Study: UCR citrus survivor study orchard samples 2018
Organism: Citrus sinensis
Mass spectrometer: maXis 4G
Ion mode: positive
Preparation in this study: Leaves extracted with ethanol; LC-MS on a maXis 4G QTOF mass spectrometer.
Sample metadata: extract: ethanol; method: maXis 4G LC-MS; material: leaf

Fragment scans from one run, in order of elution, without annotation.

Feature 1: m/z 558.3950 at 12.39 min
#mass/charge  rel. int. [%]
81.0701  7
121.0286  32
123.0417  8
150.0556  9
166.0494  65
328.1914  8
396.2553  100
397.2595  27
403.1935  29
558.3955  69

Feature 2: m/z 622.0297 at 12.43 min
#mass/charge  rel. int. [%]
290.9272  12
314.2798  9
351.9554  9
403.1847  16
497.4211  11
619.2864  9
619.3242  12
619.3644  14
620.3535  9
622.0298  100

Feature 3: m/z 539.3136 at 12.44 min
#mass/charge  rel. int. [%]
281.0779  82
282.2793  35
299.0891  27
375.2537  66
376.2568  17
381.2036  28
403.1879  72
404.1924  20
537.2421  16
539.3191  100

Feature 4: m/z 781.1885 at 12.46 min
#mass/charge  rel. int. [%]
223.0636  10
250.1605  6
252.1766  9
299.0642  7
355.0698  11
356.0656  6
357.0706  5
371.1004  10
372.0978  9
781.1873  100

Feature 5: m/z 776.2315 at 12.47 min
#mass/charge  rel. int. [%]
266.9987  48
281.0511  49
285.0090  56
299.0611  81
355.0697  100
359.0287  75
371.1041  96
372.1004  48
445.1190  62
693.9926  55

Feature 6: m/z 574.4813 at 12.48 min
#mass/charge  rel. int. [%]
243.1755  3
254.2847  3
264.2723  5
282.2792  6
300.2941  3
345.2417  3
349.1425  4
554.5132  8
572.5242  16
574.4794  100

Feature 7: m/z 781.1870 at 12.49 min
#mass/charge  rel. int. [%]
181.0862  12
196.1104  13
235.1355  18
250.1584  47
252.1742  64
253.1687  13
355.0679  14
356.0680  12
693.9924  12
781.1843  100

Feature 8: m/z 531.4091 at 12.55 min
#mass/charge  rel. int. [%]
105.0019  68
262.2529  100
273.1909  26
280.2623  17
291.1997  22
345.2120  30
516.4825  30
529.2944  18
529.4585  23
531.4037  78

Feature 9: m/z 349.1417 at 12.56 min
#mass/charge  rel. int. [%]
123.0459  4
159.9956  4
175.0420  4
192.9572  4
214.7792  3
227.0720  5
289.0052  5
347.1662  7
347.2253  3
349.1436  100

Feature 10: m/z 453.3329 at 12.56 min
#mass/charge  rel. int. [%]
183.0604  4
187.0385  68
188.0378  7
193.0834  5
209.0819  4
229.0873  5
450.7396  5
451.2273  7
451.3044  4
453.3334  100

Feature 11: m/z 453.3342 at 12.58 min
#mass/charge  rel. int. [%]
123.0415  8
187.0370  79
188.0437  14
229.0852  5
451.2070  5
453.3348  100

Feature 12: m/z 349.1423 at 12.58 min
#mass/charge  rel. int. [%]
123.0341  5
163.0715  5
213.0513  7
237.1102  5
264.1088  5
275.1011  5
347.1847  10
347.2214  8
347.2522  9
349.1442  100

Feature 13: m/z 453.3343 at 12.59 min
#mass/charge  rel. int. [%]
187.0378  76
188.0397  4
193.0853  5
205.0458  3
451.2063  3
451.2480  4
453.3354  100

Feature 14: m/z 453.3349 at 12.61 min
#mass/charge  rel. int. [%]
187.0372  74
188.0399  6
205.0478  3
453.3337  100

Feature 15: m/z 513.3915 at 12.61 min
#mass/charge  rel. int. [%]
121.0609  8
137.0513  5
249.0299  5
252.0697  6
256.2697  10
283.0853  7
377.2656  100
378.2728  43
379.2711  7
381.2070  6

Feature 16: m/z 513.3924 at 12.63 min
#mass/charge  rel. int. [%]
197.0823  9
221.1080  5
256.2667  6
259.1013  6
282.0805  5
283.2614  12
377.2679  100
378.2697  21
398.1917  4
511.2608  6

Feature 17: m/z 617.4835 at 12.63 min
#mass/charge  rel. int. [%]
109.1026  4
123.0430  9
152.0487  4
329.2480  4
365.2687  20
403.2000  5
561.2853  4
615.4825  4
615.5863  13
617.4902  100

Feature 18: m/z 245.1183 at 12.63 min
#mass/charge  rel. int. [%]
114.9882  8
124.0866  19
131.0501  23
133.0646  7
169.0656  11
189.0535  79
190.0586  18
200.0794  7
213.0901  10
245.1158  100

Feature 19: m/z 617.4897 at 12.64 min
#mass/charge  rel. int. [%]
259.1013  4
261.2238  7
335.2600  6
365.2695  16
366.2771  6
600.4843  4
601.5202  4
615.4601  11
615.5773  18
617.4920  100

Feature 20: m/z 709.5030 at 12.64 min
#mass/charge  rel. int. [%]
109.1006  4
123.0411  7
135.1199  6
184.0761  5
250.1530  5
296.3029  4
375.2480  5
706.6089  5
707.1737  11
709.5019  100

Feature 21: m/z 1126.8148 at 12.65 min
#mass/charge  rel. int. [%]
320.2593  13
732.6327  86
733.6355  30
734.6387  18
750.6436  100
751.6387  53
752.6508  14
882.6910  16
883.6774  18
884.7136  13

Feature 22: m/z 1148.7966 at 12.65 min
#mass/charge  rel. int. [%]
254.1071  5
357.0725  9
417.1695  23
418.1777  11
570.2931  5
806.4808  5
905.6930  6
1138.8875  5
1143.3481  5
1148.7975  100

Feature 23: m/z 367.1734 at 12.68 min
#mass/charge  rel. int. [%]
123.0423  73
137.0574  96
163.0718  23
204.1078  40
209.0804  40
293.1336  29
347.1511  24
365.1503  44
365.1942  73
367.1744  100

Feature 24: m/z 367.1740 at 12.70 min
#mass/charge  rel. int. [%]
101.0616  14
204.0281  17
213.1063  14
237.1134  21
246.0540  14
253.1100  14
309.1296  16
365.1636  44
365.1943  46
367.1705  100

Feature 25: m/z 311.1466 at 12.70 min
#mass/charge  rel. int. [%]
125.0203  15
163.0725  17
181.0904  25
215.0331  21
237.1101  54
243.0671  23
309.1043  17
309.1326  51
309.1649  43
311.1448  100

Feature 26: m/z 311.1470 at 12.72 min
#mass/charge  rel. int. [%]
86.0568  23
123.0417  25
181.0828  50
200.0437  20
207.1008  24
243.0652  33
244.0722  25
271.1019  22
309.1328  91
309.1674  100

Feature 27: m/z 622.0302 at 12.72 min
#mass/charge  rel. int. [%]
123.0400  17
237.1223  7
323.1416  7
366.2692  8
368.3970  9
540.0065  10
618.4922  47
619.4417  9
619.4788  13
622.0280  100

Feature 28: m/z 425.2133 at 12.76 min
#mass/charge  rel. int. [%]
137.0953  21
163.1106  21
165.0910  32
177.0904  37
195.1021  22
235.0968  16
253.1068  14
363.2208  15
423.2050  33
425.2135  100

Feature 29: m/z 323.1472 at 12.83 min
#mass/charge  rel. int. [%]
123.0407  7
265.1098  5
271.1061  5
281.0797  45
282.0768  6
294.0781  12
297.1141  7
299.0907  8
321.1552  7
323.1468  100

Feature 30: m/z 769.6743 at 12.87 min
#mass/charge  rel. int. [%]
123.0416  14
164.9856  14
179.0004  66
180.9823  21
181.9801  16
194.9968  20
213.0045  23
214.9865  18
252.1765  28
769.6714  100

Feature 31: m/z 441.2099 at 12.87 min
#mass/charge  rel. int. [%]
123.0419  100
137.0549  60
183.0664  50
195.0971  62
196.1003  45
197.0742  63
223.0924  54
253.1383  46
265.1438  42
439.1996  85

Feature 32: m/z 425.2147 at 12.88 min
#mass/charge  rel. int. [%]
123.0406  40
137.0534  15
197.0845  16
287.0871  14
293.1397  15
295.1535  38
423.2028  26
423.2398  16
423.3054  16
425.2124  100

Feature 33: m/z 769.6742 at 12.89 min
#mass/charge  rel. int. [%]
164.9832  18
179.0014  43
180.9797  28
194.9977  36
195.9981  20
213.0073  26
229.0014  29
250.1591  20
252.1745  21
769.6715  100

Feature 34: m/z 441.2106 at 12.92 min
#mass/charge  rel. int. [%]
123.0395  38
137.0573  32
164.0837  22
181.0832  23
193.0859  22
197.0785  23
255.1257  40
311.1421  26
439.2319  57
441.2155  100

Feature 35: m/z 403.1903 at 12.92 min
#mass/charge  rel. int. [%]
123.1177  16
137.0589  31
151.1187  18
211.0929  22
313.1455  18
320.9651  18
334.1152  17
401.1789  39
401.2272  22
403.1910  100

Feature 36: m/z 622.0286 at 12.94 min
#mass/charge  rel. int. [%]
187.1532  6
251.1302  6
267.9400  7
310.3116  12
333.9529  6
340.3592  13
619.3624  7
619.4408  12
619.5099  6
622.0266  100

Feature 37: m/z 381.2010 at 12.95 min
#mass/charge  rel. int. [%]
123.0413  15
137.0545  10
215.0373  11
257.0809  22
271.0988  25
313.1455  100
314.1470  34
379.1680  11
379.2419  13
381.1990  81

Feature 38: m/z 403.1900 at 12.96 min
#mass/charge  rel. int. [%]
143.1043  22
165.0535  22
174.0516  19
197.0762  21
334.1170  26
335.1252  64
361.2285  20
401.1721  20
401.2199  29
403.1859  100

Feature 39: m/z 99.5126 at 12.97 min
#mass/charge  rel. int. [%]
79.9986  17
88.0042  67
88.9860  20
97.0092  100
98.0076  36

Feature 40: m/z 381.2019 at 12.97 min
#mass/charge  rel. int. [%]
123.0456  8
215.0313  8
257.0798  16
271.0973  13
313.1430  100
314.1533  19
379.1697  8
379.2112  11
379.2449  13
381.1971  38

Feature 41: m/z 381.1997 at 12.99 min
#mass/charge  rel. int. [%]
209.0778  11
223.0940  8
243.1049  9
257.0784  26
258.0815  10
271.0961  14
313.1449  100
314.1390  14
379.2068  12
381.1942  58

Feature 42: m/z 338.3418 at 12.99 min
#mass/charge  rel. int. [%]
111.0806  15
125.0204  21
137.1329  15
142.1224  13
277.1431  13
303.3082  21
310.0753  24
321.3112  21
322.3069  14
338.3398  100

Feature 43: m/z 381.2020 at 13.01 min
#mass/charge  rel. int. [%]
137.0542  24
193.0836  9
194.0807  9
209.0771  19
215.0654  11
257.0764  22
272.0955  9
281.1346  9
313.1440  100
314.1488  31

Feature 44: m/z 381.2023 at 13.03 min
#mass/charge  rel. int. [%]
187.0394  10
195.0970  11
205.1232  13
209.0794  10
229.0456  13
229.0876  9
257.0816  17
313.1436  100
314.1473  41
379.1853  15

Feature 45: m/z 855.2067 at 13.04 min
#mass/charge  rel. int. [%]
223.0607  9
225.0480  9
281.0506  8
299.0626  8
355.0687  22
356.0722  16
371.0994  27
372.1061  10
373.1025  14
855.2049  100

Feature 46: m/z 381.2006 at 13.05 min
#mass/charge  rel. int. [%]
123.0394  14
216.0733  8
233.1501  10
237.1063  11
257.0780  31
271.0974  16
313.1418  100
314.1490  17
379.2070  12
379.2411  19

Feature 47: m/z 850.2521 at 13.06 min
#mass/charge  rel. int. [%]
223.0640  32
281.0531  33
285.0086  27
299.0628  51
355.0704  100
356.0703  27
359.0258  24
371.1032  82
445.1165  41
808.0067  32

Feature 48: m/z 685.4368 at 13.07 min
#mass/charge  rel. int. [%]
83.0838  5
135.1186  6
267.1141  5
283.2820  5
300.2875  15
682.6705  20
683.3310  12
683.5504  8
683.6700  5
685.4338  100

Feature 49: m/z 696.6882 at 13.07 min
#mass/charge  rel. int. [%]
101.0612  17
181.0782  17
264.2666  21
265.2676  19
292.2990  14
314.3115  13
328.3229  15
693.3326  20
694.7018  21
696.6932  100

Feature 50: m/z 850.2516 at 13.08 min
#mass/charge  rel. int. [%]
207.0303  28
281.0513  59
285.0066  30
299.0635  48
355.0712  58
371.0995  85
372.1049  55
429.0909  36
445.1262  56
807.9970  100

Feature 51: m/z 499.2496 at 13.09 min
#mass/charge  rel. int. [%]
137.0588  27
178.1010  16
235.1286  17
237.1056  19
259.0988  28
267.1233  16
295.1559  19
351.1377  17
497.2560  87
499.2547  100

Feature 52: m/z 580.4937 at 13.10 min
#mass/charge  rel. int. [%]
83.0869  27
181.0848  27
207.0958  24
308.2576  31
349.1411  31
375.2538  33
562.5175  28
577.3304  23
578.6612  100
580.5018  95

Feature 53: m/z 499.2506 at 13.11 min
#mass/charge  rel. int. [%]
123.0412  91
137.0580  39
165.0888  30
169.0503  27
195.0998  29
237.1083  52
294.1340  24
295.1534  24
497.2704  79
499.2570  100

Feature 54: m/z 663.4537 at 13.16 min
#mass/charge  rel. int. [%]
282.2814  39
327.0768  70
331.2632  94
345.2461  52
383.1419  58
439.1999  44
495.2807  39
607.3857  70
661.5356  100
663.4594  93

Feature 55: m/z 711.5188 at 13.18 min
#mass/charge  rel. int. [%]
137.0526  11
210.0789  11
292.3002  10
296.2938  9
314.3009  12
510.4840  9
672.6650  8
708.6989  28
708.7441  9
711.5178  100

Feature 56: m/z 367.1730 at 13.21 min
#mass/charge  rel. int. [%]
137.0577  17
153.0485  16
163.0752  19
179.0677  29
181.0840  15
196.0734  15
307.1504  19
365.1461  18
365.1992  27
367.1685  100

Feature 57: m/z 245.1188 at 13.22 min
#mass/charge  rel. int. [%]
117.0706  10
124.0890  7
131.0515  17
132.0490  8
159.0473  13
176.0460  7
188.0807  6
189.0532  100
214.0547  6
245.1177  97

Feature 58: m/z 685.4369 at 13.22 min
#mass/charge  rel. int. [%]
95.0865  15
137.0557  14
286.2728  17
300.2989  27
365.1708  13
664.6571  29
682.6706  70
683.3242  29
683.6775  73
685.4331  100

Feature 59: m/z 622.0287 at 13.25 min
#mass/charge  rel. int. [%]
197.0764  8
227.9273  9
267.9407  7
297.1360  10
340.3638  13
540.0076  8
558.0192  7
561.2984  8
620.4615  7
622.0287  100

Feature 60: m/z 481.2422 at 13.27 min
#mass/charge  rel. int. [%]
123.0450  80
203.1074  41
226.1189  33
237.1079  43
251.0658  87
251.1286  38
335.1840  41
479.2248  66
479.2638  67
481.2419  100

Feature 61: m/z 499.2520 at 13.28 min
#mass/charge  rel. int. [%]
123.0413  62
181.0817  43
195.1041  26
197.0776  35
222.1172  28
255.1220  27
293.1344  25
313.1748  23
497.2478  100
497.3798  23

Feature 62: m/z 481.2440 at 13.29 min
#mass/charge  rel. int. [%]
95.0856  16
123.0392  30
223.1007  19
237.1141  18
251.0695  100
252.0720  19
478.2207  17
479.2554  91
479.3122  27
481.2433  51

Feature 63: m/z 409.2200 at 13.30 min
#mass/charge  rel. int. [%]
164.0817  19
165.0843  21
193.0839  31
209.0756  24
235.1433  23
266.1232  20
337.1640  21
407.1407  19
407.2328  45
409.2224  100

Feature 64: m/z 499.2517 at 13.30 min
#mass/charge  rel. int. [%]
123.0413  48
197.0788  23
255.1217  33
295.1515  38
351.1775  33
425.2204  24
496.2902  24
497.2433  100
497.2755  89
499.2542  98

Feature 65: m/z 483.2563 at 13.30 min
#mass/charge  rel. int. [%]
183.0726  34
197.0839  25
237.1099  36
252.0733  33
266.2809  26
267.1261  30
295.1494  30
481.2436  100
481.2821  32
483.2507  91

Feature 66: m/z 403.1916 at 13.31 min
#mass/charge  rel. int. [%]
80.9493  11
123.0431  22
123.0820  12
260.1982  11
334.1072  13
335.0911  12
345.1980  11
401.1743  20
401.2174  13
403.1935  100

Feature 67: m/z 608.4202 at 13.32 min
#mass/charge  rel. int. [%]
123.0419  6
123.1160  6
242.0946  6
310.1075  9
338.1065  7
349.1312  7
350.1452  5
605.3237  6
606.2727  8
608.4247  100

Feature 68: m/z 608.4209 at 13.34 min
#mass/charge  rel. int. [%]
125.0585  4
327.1566  3
338.0994  6
349.1384  11
350.1495  4
352.1821  3
354.1222  3
605.4978  4
606.6992  6
608.4222  100

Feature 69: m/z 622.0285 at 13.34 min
#mass/charge  rel. int. [%]
93.0370  9
153.0527  11
221.0813  10
368.3921  12
393.9763  10
540.0158  19
618.5237  10
619.4659  15
619.5362  11
622.0239  100

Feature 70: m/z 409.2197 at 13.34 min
#mass/charge  rel. int. [%]
163.0707  23
197.0786  29
203.1096  22
237.1099  19
237.1436  30
349.1969  27
407.1564  32
407.2018  100
407.2458  37
409.2201  100

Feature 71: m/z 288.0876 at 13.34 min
#mass/charge  rel. int. [%]
99.0413  9
160.0492  10
172.0765  10
199.0632  13
211.0783  9
229.0865  66
230.0436  15
273.0643  62
274.0645  17
288.0882  100

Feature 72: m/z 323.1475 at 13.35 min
#mass/charge  rel. int. [%]
123.0436  5
227.0725  6
239.0699  6
281.0790  35
282.0820  9
294.0748  11
311.1276  5
321.1623  7
321.2025  10
323.1468  100

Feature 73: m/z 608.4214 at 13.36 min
#mass/charge  rel. int. [%]
137.0575  20
251.1157  14
310.1283  16
338.1006  18
349.1440  46
350.1453  21
588.2662  14
606.3257  14
606.6851  35
608.4196  100

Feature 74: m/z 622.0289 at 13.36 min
#mass/charge  rel. int. [%]
197.0766  8
227.9261  9
331.9541  10
350.3859  12
351.1843  10
460.2185  13
507.2426  9
619.4358  14
619.4888  11
622.0321  100

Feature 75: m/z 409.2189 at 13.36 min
#mass/charge  rel. int. [%]
90.9752  22
109.0627  19
191.0665  20
193.0884  16
209.0777  16
243.0679  24
277.1402  17
287.0186  17
407.2031  67
409.2149  100

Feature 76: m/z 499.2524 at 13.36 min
#mass/charge  rel. int. [%]
123.0424  45
177.0927  25
197.0771  25
237.1085  24
239.0823  28
253.1072  25
259.0936  29
497.2317  45
497.2759  51
499.2507  100

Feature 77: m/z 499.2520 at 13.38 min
#mass/charge  rel. int. [%]
109.1007  16
165.0865  14
179.0720  22
195.0984  34
237.1110  26
323.1511  17
405.1741  15
496.2688  19
497.2346  37
499.2496  100

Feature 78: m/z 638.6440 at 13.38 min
#mass/charge  rel. int. [%]
123.0401  32
125.1341  17
270.2773  16
295.1710  19
353.2004  17
620.6476  17
635.3196  43
636.3279  41
636.3663  36
638.6353  100

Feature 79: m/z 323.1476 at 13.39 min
#mass/charge  rel. int. [%]
209.0762  4
213.0568  8
281.0768  36
282.0831  7
294.0734  9
299.0910  6
321.1362  4
321.1766  6
321.2033  6
323.1472  100

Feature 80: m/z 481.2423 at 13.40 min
#mass/charge  rel. int. [%]
123.0412  52
151.0765  37
181.0832  55
193.0914  71
195.1027  46
209.0794  48
251.0681  96
353.1888  48
479.2668  83
481.2439  100

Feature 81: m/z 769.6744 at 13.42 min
#mass/charge  rel. int. [%]
164.9855  19
165.9839  17
179.0012  54
194.9952  42
197.0130  22
213.0056  17
229.0009  26
766.7412  17
767.1601  17
769.6760  100

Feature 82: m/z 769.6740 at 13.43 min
#mass/charge  rel. int. [%]
109.1019  12
179.0015  81
179.9990  20
194.9970  28
197.0113  15
198.9903  21
213.0037  22
229.0014  15
249.0805  13
769.6700  100

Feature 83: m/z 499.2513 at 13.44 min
#mass/charge  rel. int. [%]
163.0764  32
179.0703  59
217.1221  23
237.1080  59
243.0877  27
340.1133  26
369.1880  29
496.2157  35
497.2651  100
499.2491  61

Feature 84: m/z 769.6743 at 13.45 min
#mass/charge  rel. int. [%]
164.9834  22
165.9856  9
179.0017  46
194.9961  30
196.9721  15
197.0092  27
210.9911  17
213.0041  12
214.9911  11
769.6744  100

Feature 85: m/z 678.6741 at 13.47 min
#mass/charge  rel. int. [%]
135.1157  20
151.0618  100
262.2517  36
264.2647  53
265.2718  25
282.2838  20
296.3034  19
660.6587  19
676.6577  24
678.6718  60

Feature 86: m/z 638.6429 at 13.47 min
#mass/charge  rel. int. [%]
162.1353  16
252.2604  12
295.1500  13
295.1816  13
447.2130  12
461.2293  14
635.3230  31
635.4928  12
636.3476  14
638.6436  100

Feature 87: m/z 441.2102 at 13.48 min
#mass/charge  rel. int. [%]
165.0517  40
181.0812  35
197.0853  27
237.1105  36
253.1434  23
311.1463  44
369.1957  22
439.2264  71
439.2807  36
441.2103  100

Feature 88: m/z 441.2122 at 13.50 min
#mass/charge  rel. int. [%]
121.0614  56
123.0407  52
139.0770  36
179.0704  46
209.0797  35
235.1345  47
237.1110  32
253.1095  44
439.1930  100
439.2241  90

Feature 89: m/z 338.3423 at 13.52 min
#mass/charge  rel. int. [%]
83.0856  11
95.0904  9
239.0703  14
279.1550  8
308.0926  15
310.0703  31
311.1139  9
321.3186  24
336.2263  9
338.3442  100

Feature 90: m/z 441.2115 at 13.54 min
#mass/charge  rel. int. [%]
123.0413  27
137.0619  19
153.0535  20
237.1058  24
251.1278  18
253.1014  26
267.1223  23
311.1466  21
439.2299  66
441.2121  100

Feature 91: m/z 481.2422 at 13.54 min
#mass/charge  rel. int. [%]
123.0396  46
181.0825  54
193.0854  31
237.1142  28
251.0661  100
251.1275  28
269.0764  44
434.1961  22
479.2621  43
481.2413  78

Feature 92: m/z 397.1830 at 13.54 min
#mass/charge  rel. int. [%]
179.0667  19
191.1129  20
193.0839  17
209.0757  26
223.0928  31
265.0983  19
267.1174  22
395.2017  54
395.3513  19
397.1796  100

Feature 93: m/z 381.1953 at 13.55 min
#mass/charge  rel. int. [%]
121.0622  15
193.0817  13
209.0747  17
229.0457  11
257.0763  50
271.0912  29
313.1435  100
314.1418  15
379.1746  42
381.1905  45

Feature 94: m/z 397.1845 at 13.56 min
#mass/charge  rel. int. [%]
121.0317  26
137.0593  34
183.0699  23
195.1036  24
209.0776  37
223.0941  32
395.1721  41
395.2034  66
395.2321  55
397.1887  100

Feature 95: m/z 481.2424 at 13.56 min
#mass/charge  rel. int. [%]
177.0905  37
181.0831  40
193.0887  37
251.0701  100
265.1480  29
269.0820  35
293.0205  36
479.1886  39
479.2311  39
479.3447  34

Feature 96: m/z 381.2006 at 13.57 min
#mass/charge  rel. int. [%]
123.0435  9
209.0784  25
237.1100  12
239.0719  10
257.0797  21
271.0948  7
313.1463  100
379.1796  9
379.2053  15
379.2464  17

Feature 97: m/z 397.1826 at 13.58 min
#mass/charge  rel. int. [%]
107.0478  19
181.0811  34
192.0767  27
223.0968  37
267.1214  30
319.3077  22
335.1902  26
395.1657  100
395.2074  65
397.1837  98

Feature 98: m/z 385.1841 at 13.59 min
#mass/charge  rel. int. [%]
125.0207  29
181.0810  29
183.0615  28
195.1000  24
197.0780  32
237.1118  45
255.1224  78
383.1696  65
383.3242  28
385.1856  100

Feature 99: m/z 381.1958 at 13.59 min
#mass/charge  rel. int. [%]
169.0466  11
215.0384  20
257.0832  16
271.0970  23
313.1421  66
314.1466  21
321.1712  16
379.1713  15
379.2547  12
381.1928  100

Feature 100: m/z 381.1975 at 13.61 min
#mass/charge  rel. int. [%]
169.0515  12
181.0836  11
209.0829  13
237.1135  11
257.0788  16
271.0976  15
313.1442  100
314.1476  22
379.1697  39
379.2523  21
